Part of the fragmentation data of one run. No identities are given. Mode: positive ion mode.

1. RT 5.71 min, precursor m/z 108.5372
strong (>30%): 98.5118
medium (5-30%): 104.9064

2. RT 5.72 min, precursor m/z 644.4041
strong (>30%): 644.4044
medium (5-30%): 641.9156
weak (<5%): 104.0771 175.1332 207.0554 461.2737 561.0570 615.6842 640.8527 642.4370

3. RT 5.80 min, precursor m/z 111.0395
strong (>30%): 88.0213 100.0302
medium (5-30%): 109.1106

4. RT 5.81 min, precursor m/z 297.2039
strong (>30%): 297.2000
medium (5-30%): 174.9740 190.1778 231.0259 238.1964 272.8963 273.9125 289.9061
weak (<5%): 161.8460 190.1114

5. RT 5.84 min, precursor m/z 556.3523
strong (>30%): 556.3525
medium (5-30%): 89.0592 117.0868 127.0579 149.1063 335.9693 480.8090 507.4323 526.2213 551.3152

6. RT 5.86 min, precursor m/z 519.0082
strong (>30%): 498.4923 507.5001
medium (5-30%): 202.1092 306.1503 307.6687 351.1289 351.8809 453.9506 507.9901 517.3342

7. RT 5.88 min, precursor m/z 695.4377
strong (>30%): 695.4389
medium (5-30%): 89.0622 177.1118 223.1457 234.1470 461.2165 593.2592 691.1636 692.0131 692.9257

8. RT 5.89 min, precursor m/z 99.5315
strong (>30%): 79.0191 87.0058 88.0233 97.0289

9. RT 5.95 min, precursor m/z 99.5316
strong (>30%): 88.0225 97.0284
medium (5-30%): 79.0173 81.0111 91.0257 97.0091
weak (<5%): 89.0199

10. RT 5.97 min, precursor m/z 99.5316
strong (>30%): 79.0175 88.0236 97.0277

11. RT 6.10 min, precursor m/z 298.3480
strong (>30%): 298.3442
medium (5-30%): 159.1935 194.9131 196.9175 223.8994 239.9328 243.0508 266.9036 273.9289 296.0700

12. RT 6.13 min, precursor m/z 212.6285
strong (>30%): 113.9854 168.0191 173.0198 191.0348 192.1145
medium (5-30%): 131.9969 137.1331 150.0046 201.1186 202.9501

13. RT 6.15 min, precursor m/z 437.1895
strong (>30%): 419.1763 437.1866
medium (5-30%): 243.1637 259.1610 261.1739 365.1449 375.2442 401.1640 420.1758 421.1832

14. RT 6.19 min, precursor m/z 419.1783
strong (>30%): 419.1786
medium (5-30%): 258.9925 295.0194 321.8945 329.8730 341.2659 341.7819 363.6827 365.1465 401.2045

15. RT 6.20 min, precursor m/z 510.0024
strong (>30%): 455.8199 498.4977 507.4991
medium (5-30%): 429.9108 442.4846 451.4869 465.4918 498.6697 499.1175 507.9895

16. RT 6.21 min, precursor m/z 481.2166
strong (>30%): 481.2148
medium (5-30%): 187.1008 259.1617 261.1746 287.1913 305.1989 375.2353 401.2620 419.2658 420.2611

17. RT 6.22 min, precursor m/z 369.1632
strong (>30%): 190.9527 283.2641 322.3120 369.1637
medium (5-30%): 244.8602 254.1288 281.9236 351.1501 367.2670 367.3616

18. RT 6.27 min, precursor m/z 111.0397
strong (>30%): 77.0119 82.0204 88.0205 91.0279 97.0275

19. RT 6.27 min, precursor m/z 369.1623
strong (>30%): 190.9547 283.2614 369.1652
medium (5-30%): 136.9207 223.8532 271.0076 308.9041 321.1422 367.2958 367.3642

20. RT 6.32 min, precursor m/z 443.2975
strong (>30%): 443.2974
medium (5-30%): 288.9004 317.0040 365.1562 366.1527 405.8510 408.1865 425.1805 427.5187 441.2443

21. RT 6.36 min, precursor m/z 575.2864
strong (>30%): 575.2828
medium (5-30%): 133.0798 224.1003 243.1179 271.9259 428.8439 434.1539 481.8151 567.5163 573.6785

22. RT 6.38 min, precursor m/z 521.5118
strong (>30%): 498.4895 506.7989 507.4972 508.0057
medium (5-30%): 195.1209 404.4728 463.8171 509.9988 516.5110 518.3648

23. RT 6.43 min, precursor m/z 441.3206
strong (>30%): 241.1313 294.7946 441.3207
medium (5-30%): 109.0372 133.0833 283.2600 332.9067 371.1263 406.1889 439.2142

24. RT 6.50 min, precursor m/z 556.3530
strong (>30%): 89.0574 244.9069 421.8225 428.3403 518.9066 528.4618 532.2849 532.8052 556.3550
medium (5-30%): 371.2160

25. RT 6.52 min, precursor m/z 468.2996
strong (>30%): 468.2998
medium (5-30%): 89.0599 177.1103 465.2913 465.7889 466.2962
weak (<5%): 133.0841 327.6563 457.8176 466.7895

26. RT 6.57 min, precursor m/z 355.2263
strong (>30%): 355.2239
medium (5-30%): 189.0517 233.0705 277.0975 324.3310 333.2123 338.3416
weak (<5%): 295.2393 308.9058 323.8974

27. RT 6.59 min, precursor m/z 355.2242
strong (>30%): 355.2260
medium (5-30%): 226.9863 251.0825 256.8868 271.0730 277.0948 297.8965 308.9120 323.1263 333.2154

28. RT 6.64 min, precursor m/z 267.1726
strong (>30%): 267.1758
medium (5-30%): 107.0860 155.1035 160.0606 183.0783 192.9075 207.0550 211.9240 233.0630 249.9458

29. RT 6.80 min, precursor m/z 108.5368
strong (>30%): 79.0179 97.0297 98.0147
medium (5-30%): 100.0331

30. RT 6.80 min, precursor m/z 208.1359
strong (>30%): 135.0090 135.1096 163.1472 165.1111 168.0265 170.9585 178.1147 187.1232 199.1709 200.9464

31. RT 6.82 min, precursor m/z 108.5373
strong (>30%): 79.0180 82.0258 88.0211 96.0081 97.0270

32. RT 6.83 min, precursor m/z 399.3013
strong (>30%): 311.2939
medium (5-30%): 219.0504 270.1145 279.1313 309.2789 332.8689 339.2661 340.2693 374.1900 386.8856

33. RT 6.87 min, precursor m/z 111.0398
strong (>30%): 97.0308 109.0421
medium (5-30%): 88.0521 95.0266 99.0124

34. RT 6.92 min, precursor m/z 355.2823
strong (>30%): 355.2799
medium (5-30%): 235.1012
weak (<5%): 237.0710 255.2336 263.2497 283.2651 284.2655 293.0792 337.1229 337.2765

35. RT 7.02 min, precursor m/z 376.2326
strong (>30%): 171.0390 376.2303
medium (5-30%): 85.0995 185.0520 193.0347 277.0939 283.2729 290.9024 307.1159 354.2174

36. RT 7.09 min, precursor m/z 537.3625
strong (>30%): 89.0592 177.1122 277.0940 311.2924 512.3163 516.2872 527.2976 529.6681 534.8395 537.3629

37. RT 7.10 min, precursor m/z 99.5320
strong (>30%): 88.0230 97.0254
medium (5-30%): 79.0168 89.0258

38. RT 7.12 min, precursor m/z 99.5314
strong (>30%): 88.0237
medium (5-30%): 79.0163 90.0163 97.0288

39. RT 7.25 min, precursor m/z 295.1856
strong (>30%): 176.0731 295.1850
medium (5-30%): 145.0523 167.0645 219.0534 219.9211 243.0466 263.0750 276.9356 283.2569

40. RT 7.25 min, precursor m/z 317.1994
strong (>30%): 198.0836 283.2639 317.1971
medium (5-30%): 145.0507 167.0656 176.0671 189.0839 245.0688 263.0793 307.0993

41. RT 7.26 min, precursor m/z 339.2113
strong (>30%): 339.2116
medium (5-30%): 125.1335 176.0750 189.0793 211.0937 220.0946 263.0772 283.2638 286.1820 307.1024

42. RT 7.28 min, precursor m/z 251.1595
strong (>30%): 142.9976 175.0270 176.9389 180.0213 182.0465 193.0370 197.0245 234.9344 251.1555
medium (5-30%): 194.0366

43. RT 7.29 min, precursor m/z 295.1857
strong (>30%): 176.0710 295.1849
medium (5-30%): 263.0813 283.2596
weak (<5%): 167.0665 189.0444 207.0599 264.0809 273.1743 282.1079

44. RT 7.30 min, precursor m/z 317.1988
strong (>30%): 317.1977
medium (5-30%): 145.0492 176.0645 198.0844 207.0478 219.0580 238.0808 283.2634 284.2691 307.1047

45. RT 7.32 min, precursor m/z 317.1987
strong (>30%): 317.1991
medium (5-30%): 110.1058 118.0307 175.0273 176.0689 198.0815 219.0589 269.9163 283.2604 297.2535

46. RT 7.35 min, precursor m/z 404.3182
strong (>30%): 404.3144
medium (5-30%): 135.1184 175.0239 196.1343 201.0419 237.0773 291.1158 350.8688
weak (<5%): 99.0781 334.9176

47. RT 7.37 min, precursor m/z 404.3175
strong (>30%): 386.2465 404.3189
medium (5-30%): 150.1449 197.0772 206.0523 237.1721 352.2173 369.9702 381.9963 401.3344

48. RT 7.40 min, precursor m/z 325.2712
strong (>30%): 325.2713
medium (5-30%): 195.0664 277.1826 308.9069
weak (<5%): 103.1233 105.0707 293.1029

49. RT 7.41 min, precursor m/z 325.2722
strong (>30%): 325.2714
medium (5-30%): 191.0679 253.8540 274.1121 278.0981 278.9097 290.1106 308.9113 311.3081
weak (<5%): 272.8783

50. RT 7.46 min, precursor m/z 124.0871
strong (>30%): 124.0887
medium (5-30%): 88.9563 102.0413
weak (<5%): 107.9794

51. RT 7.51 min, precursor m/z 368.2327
strong (>30%): 154.0565 324.3256 368.2301
medium (5-30%): 174.0694 182.0703 196.0898 204.0925 261.1003 311.2995 315.1520

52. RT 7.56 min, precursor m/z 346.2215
strong (>30%): 346.2179
medium (5-30%): 131.0048 152.0581 173.0109 204.0863 212.0810 242.0932 311.2585 323.1920 337.1195

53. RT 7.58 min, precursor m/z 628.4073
strong (>30%): 628.4069
medium (5-30%): 205.0925 283.2620 284.2685 309.2904 375.1999 519.9736 542.3051 626.4804 626.8895

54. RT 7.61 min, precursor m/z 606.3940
strong (>30%): 606.3931
medium (5-30%): 89.0642 177.1173 233.0697 311.2903 559.3512 603.4442 604.3909 604.4516 604.8394

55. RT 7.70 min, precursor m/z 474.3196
strong (>30%): 474.3145
medium (5-30%): 269.1411 283.2556 308.8891 313.2132 399.3058 426.8980 471.3229 472.2939 472.3213

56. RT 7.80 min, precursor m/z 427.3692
strong (>30%): 119.0876 153.1030 189.1885 218.1527 361.8503 368.3396 427.3664
medium (5-30%): 217.0859 346.1706 425.3164

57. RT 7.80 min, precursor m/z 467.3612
strong (>30%): 292.9581 368.8545 407.3243 428.8466 433.3543 465.3229 467.3544
medium (5-30%): 419.3765 446.8584 465.3824

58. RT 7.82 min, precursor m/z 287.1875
strong (>30%): 175.0323 287.1887
medium (5-30%): 111.1209 153.8323 154.9165 161.0564 240.9267 265.1854 281.1006 285.3014

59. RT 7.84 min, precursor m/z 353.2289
strong (>30%): 353.2296
medium (5-30%): 117.0751 163.1096 199.0890 237.0658 311.2934 311.3319 331.3079 349.3106 351.1815

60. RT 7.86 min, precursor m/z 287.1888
strong (>30%): 154.0571 287.1870
medium (5-30%): 109.0997 132.0428 188.0733 207.0531 237.0678 263.0755 265.1747 274.1786

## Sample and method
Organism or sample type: Homo sapiens
Acquired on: maXis
Run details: extract: ethanol-water 1:1; method: C18 reverse phase, ESI positive, maXis; clinical group: healthy; material: facial skin swab
Data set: Shiseido skin samples
